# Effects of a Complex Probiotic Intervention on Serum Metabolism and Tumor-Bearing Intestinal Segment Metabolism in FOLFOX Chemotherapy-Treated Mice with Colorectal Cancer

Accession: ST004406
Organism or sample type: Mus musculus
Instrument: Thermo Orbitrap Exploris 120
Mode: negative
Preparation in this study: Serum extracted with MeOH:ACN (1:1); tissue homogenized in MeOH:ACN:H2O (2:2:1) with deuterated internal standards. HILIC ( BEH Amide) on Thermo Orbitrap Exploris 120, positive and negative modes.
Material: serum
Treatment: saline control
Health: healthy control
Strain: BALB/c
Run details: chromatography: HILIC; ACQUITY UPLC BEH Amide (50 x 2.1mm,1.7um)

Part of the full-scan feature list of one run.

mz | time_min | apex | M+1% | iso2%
207.050 | 2.25 | 4.7e4 | - | -
171.946 | 2.25 | 3.8e4 | - | -
259.062 | 2.25 | 3.0e4 | - | -
202.987 | 2.26 | 2.1e5 | - | -
568.360 | 2.26 | 9.8e4 | - | -
299.076 | 2.26 | 8.7e4 | - | -
158.118 | 2.26 | 7.5e4 | - | -
189.112 | 2.26 | 5.9e4 | - | -
395.099 | 2.26 | 5.3e4 | - | -
187.009 | 2.26 | 4.6e4 | - | -
619.287 | 2.26 | 4.1e4 | - | -
243.967 | 2.26 | 3.8e4 | - | -
225.185 | 2.26 | 3.8e4 | - | -
116.972 | 2.26 | 3.4e4 | - | -
212.111 | 2.26 | 2.3e4 | - | -
125.035 | 2.26 | 2.2e4 | - | -
306.057 | 2.27 | 1.1e6 | 10 | -
242.077 | 2.27 | 7.5e5 | 9 | -
328.039 | 2.27 | 5.5e5 | 10 | -
269.066 | 2.27 | 2.9e5 | - | -
127.001 | 2.27 | 1.8e5 | - | -
253.144 | 2.27 | 1.6e5 | - | -
153.030 | 2.27 | 1.1e5 | - | -
188.092 | 2.27 | 1.1e5 | - | -
301.020 | 2.27 | 1.1e5 | - | -
344.013 | 2.27 | 1.0e5 | - | -
350.064 | 2.27 | 9.6e4 | - | -
183.041 | 2.27 | 7.0e4 | - | -
302.098 | 2.27 | 5.7e4 | - | -
278.054 | 2.27 | 4.5e4 | - | -
316.994 | 2.27 | 3.8e4 | - | -
265.043 | 2.27 | 3.4e4 | - | -
115.076 | 2.27 | 3.2e4 | - | -
610.334 | 2.27 | 3.0e4 | - | -
440.177 | 2.27 | 3.0e4 | - | -
147.962 | 2.27 | 2.3e4 | - | -
192.855 | 2.29 | 8.3e4 | - | -
570.376 | 2.29 | 6.5e4 | - | -
171.831 | 2.29 | 3.1e4 | - | -
172.830 | 2.29 | 3.1e4 | - | -
261.097 | 2.29 | 2.1e4 | - | -
221.011 | 2.30 | 1.6e6 | - | -
209.948 | 2.30 | 4.3e5 | - | -
249.185 | 2.30 | 1.6e5 | 15 | -
393.263 | 2.30 | 1.5e5 | - | -
190.858 | 2.30 | 9.5e4 | - | -
211.946 | 2.30 | 6.7e4 | - | -
697.355 | 2.30 | 6.2e4 | - | -
599.318 | 2.30 | 2.5e4 | - | -
171.138 | 2.30 | 2.2e4 | - | -
141.016 | 2.31 | 1.4e6 | - | -
556.360 | 2.31 | 1.8e5 | - | -
346.140 | 2.31 | 4.1e4 | - | -
595.287 | 2.31 | 3.8e4 | - | -
307.154 | 2.32 | 1.6e5 | 21 | -
271.191 | 2.32 | 1.3e5 | 14 | -
357.213 | 2.32 | 3.3e4 | - | -
162.022 | 2.32 | 2.4e4 | - | -
857.671 | 2.32 | 2.2e4 | - | -
216.981 | 2.34 | 1.6e5 | - | -
263.164 | 2.34 | 9.4e4 | - | -
309.170 | 2.34 | 5.4e4 | - | -
220.064 | 2.34 | 2.9e4 | - | -
246.096 | 2.34 | 2.3e4 | - | -
243.159 | 2.34 | 2.2e4 | - | -
869.610 | 2.34 | 2.0e4 | - | -
230.996 | 2.35 | 8.9e5 | 8 | 4
277.073 | 2.35 | 2.1e5 | - | -
309.100 | 2.35 | 1.1e5 | - | -
410.200 | 2.35 | 5.5e4 | - | -
357.135 | 2.35 | 5.1e4 | - | -
276.077 | 2.35 | 4.8e4 | - | -
252.978 | 2.35 | 4.0e4 | - | -
353.929 | 2.35 | 3.1e4 | - | -
241.144 | 2.35 | 2.7e4 | - | -
194.045 | 2.35 | 2.3e4 | - | -
175.036 | 2.35 | 2.2e4 | - | -
617.271 | 2.36 | 8.8e4 | - | -
345.137 | 2.36 | 8.7e4 | - | -
387.202 | 2.36 | 2.3e4 | - | -
269.175 | 2.38 | 5.4e5 | 15 | -
109.040 | 2.38 | 2.6e5 | - | -
686.329 | 2.38 | 2.0e5 | 34 | -
267.159 | 2.38 | 9.9e4 | - | -
223.170 | 2.38 | 8.3e4 | - | -
159.064 | 2.38 | 2.3e4 | - | -
485.067 | 2.38 | 2.1e4 | - | -
662.329 | 2.39 | 3.0e5 | 35 | -
642.361 | 2.39 | 1.6e5 | 33 | -
186.077 | 2.39 | 2.8e4 | - | -
325.201 | 2.39 | 2.6e4 | - | -
521.238 | 2.39 | 2.3e4 | - | -
257.175 | 2.40 | 2.5e5 | 16 | -
640.345 | 2.40 | 9.1e4 | - | -
364.212 | 2.40 | 6.5e4 | - | -
295.154 | 2.40 | 4.5e4 | - | -
141.016 | 2.41 | 1.5e6 | - | -
283.077 | 2.41 | 6.5e5 | 8 | -
251.078 | 2.41 | 6.6e4 | - | -
217.877 | 2.41 | 4.3e4 | - | -
220.082 | 2.41 | 2.3e4 | - | -
188.082 | 2.43 | 6.2e5 | 12 | -
638.329 | 2.43 | 2.2e5 | 29 | -
614.330 | 2.43 | 1.3e5 | 36 | -
215.032 | 2.44 | 1.1e6 | 7 | 32
256.058 | 2.44 | 4.3e5 | - | -
134.865 | 2.44 | 1.8e5 | - | -
197.807 | 2.44 | 1.8e5 | - | -
195.810 | 2.44 | 1.4e5 | - | -
258.055 | 2.44 | 1.4e5 | - | -
165.837 | 2.44 | 1.4e5 | - | -
163.840 | 2.44 | 1.4e5 | - | -
525.033 | 2.44 | 1.3e5 | - | -
258.074 | 2.44 | 1.2e5 | - | -
309.170 | 2.44 | 8.8e4 | - | -
199.804 | 2.44 | 8.8e4 | - | -
386.200 | 2.44 | 8.1e4 | - | -
262.013 | 2.44 | 6.5e4 | - | -
226.995 | 2.44 | 4.8e4 | - | -
273.090 | 2.44 | 4.2e4 | - | -
222.098 | 2.44 | 4.0e4 | - | -
186.863 | 2.44 | 2.1e4 | - | -
325.076 | 2.44 | 2.0e4 | - | -
643.287 | 2.45 | 3.9e5 | 37 | -
242.051 | 2.45 | 2.8e5 | 6 | -
285.093 | 2.45 | 1.1e5 | - | -
261.087 | 2.45 | 7.9e4 | - | -
136.863 | 2.45 | 7.7e4 | - | -
236.078 | 2.45 | 5.4e4 | - | -
144.103 | 2.45 | 3.6e4 | - | -
341.110 | 2.45 | 3.6e4 | - | -
265.180 | 2.45 | 3.5e4 | - | -
367.104 | 2.45 | 3.2e4 | - | -
175.097 | 2.45 | 3.0e4 | - | -
267.123 | 2.45 | 2.0e4 | - | -
278.076 | 2.45 | 2.0e4 | - | -
532.737 | 2.45 | 2.0e4 | - | -
141.016 | 2.46 | 1.8e6 | - | -
103.035 | 2.46 | 1.3e6 | - | -
253.092 | 2.46 | 6.8e5 | 11 | -
193.071 | 2.46 | 4.6e5 | - | -
130.051 | 2.46 | 4.4e5 | - | -
704.265 | 2.46 | 2.3e5 | - | -
701.290 | 2.46 | 2.1e5 | - | -
384.184 | 2.46 | 2.1e5 | 24 | -
720.238 | 2.46 | 1.6e5 | - | -
291.088 | 2.46 | 1.1e5 | - | -
206.049 | 2.46 | 9.6e4 | - | -
274.104 | 2.46 | 4.2e4 | - | -
299.073 | 2.46 | 3.2e4 | - | -
149.944 | 2.46 | 2.4e4 | - | -
207.004 | 2.46 | 2.0e4 | - | -
599.319 | 2.47 | 4.9e5 | - | -
537.233 | 2.47 | 1.3e5 | - | -
336.071 | 2.47 | 6.4e4 | - | -
188.092 | 2.47 | 4.6e4 | - | -
229.007 | 2.47 | 3.2e4 | - | -
261.006 | 2.49 | 5.1e4 | - | -
491.336 | 2.49 | 4.6e4 | 31 | -
249.097 | 2.49 | 3.0e4 | - | -
244.896 | 2.49 | 2.8e4 | - | -
213.882 | 2.49 | 2.5e4 | - | -
595.287 | 2.50 | 1.5e6 | 29 | -
429.081 | 2.50 | 1.2e5 | - | -
255.214 | 2.50 | 2.9e4 | - | -
568.266 | 2.51 | 3.6e4 | - | -
647.318 | 2.53 | 1.4e5 | - | -
359.150 | 2.53 | 1.2e5 | - | -
283.966 | 2.53 | 4.5e4 | - | -
237.097 | 2.53 | 4.1e4 | - | -
544.266 | 2.53 | 3.2e4 | - | -
99.021 | 2.53 | 3.1e4 | - | -
239.059 | 2.53 | 2.8e4 | - | -
701.290 | 2.54 | 7.7e5 | 33 | -
327.216 | 2.54 | 5.6e5 | 23 | -
704.264 | 2.54 | 5.1e5 | 38 | -
717.263 | 2.54 | 4.5e5 | - | -
803.309 | 2.54 | 4.3e5 | - | -
825.291 | 2.54 | 3.9e5 | - | -
139.026 | 2.54 | 3.2e5 | - | -
212.023 | 2.54 | 2.8e5 | - | -
106.041 | 2.54 | 2.7e5 | - | -
720.239 | 2.54 | 2.6e5 | - | -
165.005 | 2.54 | 2.6e5 | - | -
140.010 | 2.54 | 2.3e5 | - | -
194.905 | 2.54 | 2.1e5 | - | -
96.020 | 2.54 | 2.0e5 | - | -
204.030 | 2.54 | 1.8e5 | - | -
267.992 | 2.54 | 1.7e5 | - | -
184.012 | 2.54 | 1.6e5 | - | -
191.019 | 2.54 | 1.6e5 | - | -
145.014 | 2.54 | 1.6e5 | - | -
125.900 | 2.54 | 1.4e5 | - | -
367.038 | 2.54 | 1.4e5 | - | -
112.051 | 2.54 | 1.4e5 | - | -
341.109 | 2.54 | 1.4e5 | - | -
245.092 | 2.54 | 1.4e5 | - | -
314.064 | 2.54 | 1.1e5 | - | -
382.168 | 2.54 | 1.0e5 | - | -
95.025 | 2.54 | 9.8e4 | - | -
